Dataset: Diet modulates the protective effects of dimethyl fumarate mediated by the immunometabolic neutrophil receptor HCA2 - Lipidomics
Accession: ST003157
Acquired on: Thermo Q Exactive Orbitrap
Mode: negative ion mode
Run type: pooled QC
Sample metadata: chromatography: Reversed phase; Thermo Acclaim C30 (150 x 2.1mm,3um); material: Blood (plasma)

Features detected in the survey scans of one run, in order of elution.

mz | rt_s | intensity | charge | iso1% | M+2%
820.5141 | 451 | 4.1e5 | 1 | 46 | -
1046.4783 | 451 | 3.5e5 | 1 | 51 | -
771.5659 | 451 | 3.4e5 | 1 | 55 | -
1114.4655 | 451 | 2.6e5 | 1 | 39 | -
1622.0611 | 451 | 1.8e5 | 1 | 102 | -
870.5851 | 451 | 1.7e5 | 1 | 43 | -
1182.4535 | 451 | 1.5e5 | - | - | -
1759.0433 | 451 | 1.1e5 | - | - | -
1641.0419 | 451 | 1.1e5 | - | - | -
845.5273 | 451 | 8.5e4 | - | - | -
1036.4511 | 451 | 6.5e4 | - | - | -
1579.0780 | 451 | 5.0e4 | - | - | -
1042.5218 | 451 | 4.5e4 | - | - | -
710.4771 | 454 | 2.1e5 | - | - | -
1040.4641 | 454 | 6.4e4 | - | - | -
632.4932 | 457 | 5.2e5 | 1 | 46 | -
916.5329 | 457 | 2.2e5 | - | - | -
1532.0795 | 457 | 1.6e5 | - | - | -
1373.7977 | 457 | 1.6e5 | - | - | -
1666.0546 | 457 | 1.6e5 | 1 | 120 | -
1530.0715 | 457 | 1.6e5 | - | - | -
1734.0415 | 457 | 1.4e5 | - | - | -
1598.0662 | 457 | 1.4e5 | 1 | 153 | -
927.4923 | 457 | 9.4e4 | - | - | -
994.4788 | 457 | 7.5e4 | - | - | -
1271.7465 | 459 | 8.0e5 | 1 | 64 | 32
1557.0900 | 459 | 6.4e5 | 1 | 57 | -
1004.5066 | 459 | 6.2e5 | 1 | 63 | 27
847.5971 | 459 | 4.4e5 | 1 | 50 | -
1072.4931 | 459 | 4.3e5 | 1 | 64 | -
907.5344 | 459 | 3.9e5 | - | - | -
1624.0760 | 459 | 3.6e5 | 1 | 106 | 83
844.5705 | 459 | 2.8e5 | 1 | 48 | -
705.5547 | 459 | 2.7e5 | 1 | 63 | -
795.5203 | 459 | 2.7e5 | - | - | -
1580.0884 | 459 | 2.5e5 | 1 | 103 | -
1692.0662 | 459 | 2.4e5 | 1 | 105 | -
924.5764 | 459 | 2.1e5 | - | - | -
781.4878 | 459 | 2.0e5 | 1 | 58 | -
1140.4804 | 459 | 2.0e5 | - | - | -
